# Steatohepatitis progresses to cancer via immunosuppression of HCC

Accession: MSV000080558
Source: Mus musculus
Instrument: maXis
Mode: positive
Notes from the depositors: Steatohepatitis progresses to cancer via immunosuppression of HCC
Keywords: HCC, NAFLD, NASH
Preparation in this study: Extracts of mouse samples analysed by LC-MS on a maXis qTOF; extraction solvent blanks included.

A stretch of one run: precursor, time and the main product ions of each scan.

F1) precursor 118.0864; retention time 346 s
76.930 (54), 118.086 (999)

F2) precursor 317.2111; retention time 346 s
155.077 (265), 169.106 (235), 177.004 (195), 185.138 (260), 195.122 (280), 281.153 (195), 281.195 (255), 299.200 (280), 315.201 (345), 317.215 (999)

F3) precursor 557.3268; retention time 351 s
85.030 (171), 131.050 (68), 131.071 (135), 133.107 (79), 144.102 (102), 173.132 (66), 274.111 (68), 542.327 (66), 555.310 (999), 557.320 (617)

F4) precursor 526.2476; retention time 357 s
154.063 (78), 182.061 (68), 197.082 (999), 198.085 (131), 235.099 (86), 237.114 (135), 263.131 (73), 401.230 (68), 523.310 (63), 526.244 (313)

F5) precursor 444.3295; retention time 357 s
85.028 (177), 133.057 (73), 165.089 (140), 301.241 (200), 339.245 (83), 367.251 (79), 389.274 (88), 429.286 (73), 442.320 (97), 444.334 (999)

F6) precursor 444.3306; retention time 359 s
85.026 (218), 147.083 (144), 151.110 (133), 165.091 (370), 265.140 (139), 273.230 (146), 279.235 (160), 409.271 (163), 442.345 (149), 444.328 (999)

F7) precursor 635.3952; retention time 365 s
110.071 (50), 159.091 (48), 457.329 (54), 462.322 (260), 463.318 (52), 489.714 (48), 563.378 (449), 633.320 (90), 633.399 (72), 635.400 (999)

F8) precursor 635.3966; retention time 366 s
120.083 (35), 147.115 (60), 159.094 (47), 460.305 (44), 462.319 (135), 563.374 (323), 564.382 (132), 633.381 (50), 633.412 (58), 635.396 (999)

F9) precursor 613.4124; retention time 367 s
117.093 (199), 131.070 (999), 160.041 (155), 175.134 (173), 189.111 (248), 247.154 (272), 305.199 (143), 402.343 (155), 577.377 (171), 613.416 (310)

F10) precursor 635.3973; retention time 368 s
215.143 (34), 460.303 (30), 462.327 (98), 536.234 (40), 563.376 (489), 564.380 (133), 565.379 (37), 632.396 (28), 633.388 (28), 635.397 (999)

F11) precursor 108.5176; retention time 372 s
87.003 (163), 96.011 (200), 98.512 (999), 106.014 (79), 108.519 (52)

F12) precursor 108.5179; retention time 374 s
87.003 (999), 98.011 (111), 106.015 (148)

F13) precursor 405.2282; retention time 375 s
81.069 (98), 95.085 (192), 107.085 (87), 125.097 (117), 135.116 (130), 147.115 (122), 277.218 (369), 359.190 (999), 361.188 (121), 377.207 (143)

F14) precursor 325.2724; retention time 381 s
121.099 (92), 155.032 (80), 212.768 (74), 261.897 (86), 265.258 (78), 277.141 (225), 279.909 (93), 309.114 (74), 323.698 (95), 325.272 (999)

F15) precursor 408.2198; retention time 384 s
81.070 (427), 85.027 (272), 110.072 (232), 121.101 (677), 135.115 (363), 173.135 (281), 191.180 (377), 303.181 (536), 360.194 (427), 408.222 (999)

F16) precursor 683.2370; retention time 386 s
240.123 (51), 257.132 (45), 271.145 (68), 286.128 (47), 299.140 (999), 300.142 (169), 397.110 (165), 398.107 (82), 585.266 (203), 586.276 (55)

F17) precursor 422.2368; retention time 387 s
81.069 (132), 86.098 (118), 122.026 (111), 161.134 (113), 169.032 (139), 171.118 (215), 285.243 (180), 317.197 (168), 340.262 (118), 422.238 (999)

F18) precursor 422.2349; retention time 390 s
123.028 (143), 123.039 (118), 185.083 (110), 300.233 (149), 301.223 (149), 319.210 (118), 375.130 (116), 376.231 (106), 404.223 (114), 422.234 (999)

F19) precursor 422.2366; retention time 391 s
87.100 (146), 88.039 (140), 126.022 (207), 135.117 (216), 151.018 (146), 243.173 (143), 277.219 (124), 285.239 (210), 408.256 (140), 422.232 (999)

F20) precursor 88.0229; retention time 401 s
86.007 (999)

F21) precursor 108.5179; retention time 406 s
81.035 (384), 85.006 (522), 86.002 (507), 87.007 (630), 90.948 (369), 96.009 (999), 98.014 (446), 106.012 (492)

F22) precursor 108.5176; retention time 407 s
87.004 (999), 96.010 (726), 97.008 (512), 98.014 (239), 105.931 (206)

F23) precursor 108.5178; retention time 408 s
87.004 (568), 96.009 (999), 98.008 (293), 99.010 (413)

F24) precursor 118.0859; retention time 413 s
76.934 (60), 77.928 (47), 100.038 (108), 115.012 (121), 118.089 (999)

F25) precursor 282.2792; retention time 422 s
159.012 (71), 167.046 (69), 184.071 (95), 247.250 (71), 250.157 (71), 252.270 (133), 264.275 (64), 265.272 (64), 272.156 (64), 282.280 (999)

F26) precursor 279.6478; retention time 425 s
81.069 (196), 104.104 (161), 123.115 (149), 124.999 (290), 181.031 (223), 184.073 (803), 215.924 (157), 231.945 (200), 233.937 (188), 240.101 (999)

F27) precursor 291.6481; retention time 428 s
79.054 (238), 110.072 (292), 118.920 (323), 151.114 (261), 182.033 (238), 184.076 (968), 240.097 (999), 255.125 (246), 258.997 (230), 269.155 (261)

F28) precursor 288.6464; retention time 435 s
95.089 (326), 104.106 (291), 125.003 (151), 172.989 (145), 173.018 (148), 184.074 (999), 240.099 (786), 256.002 (240), 259.009 (197), 270.964 (154)

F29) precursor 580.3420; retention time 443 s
81.070 (197), 162.023 (328), 179.047 (624), 257.190 (152), 308.090 (298), 383.334 (263), 496.329 (160), 578.324 (223), 578.406 (158), 580.334 (999)

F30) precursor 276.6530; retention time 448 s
79.055 (525), 123.118 (999), 166.010 (626), 184.076 (474), 232.056 (508), 240.100 (525), 244.953 (542), 269.973 (677), 271.993 (542), 273.977 (559)
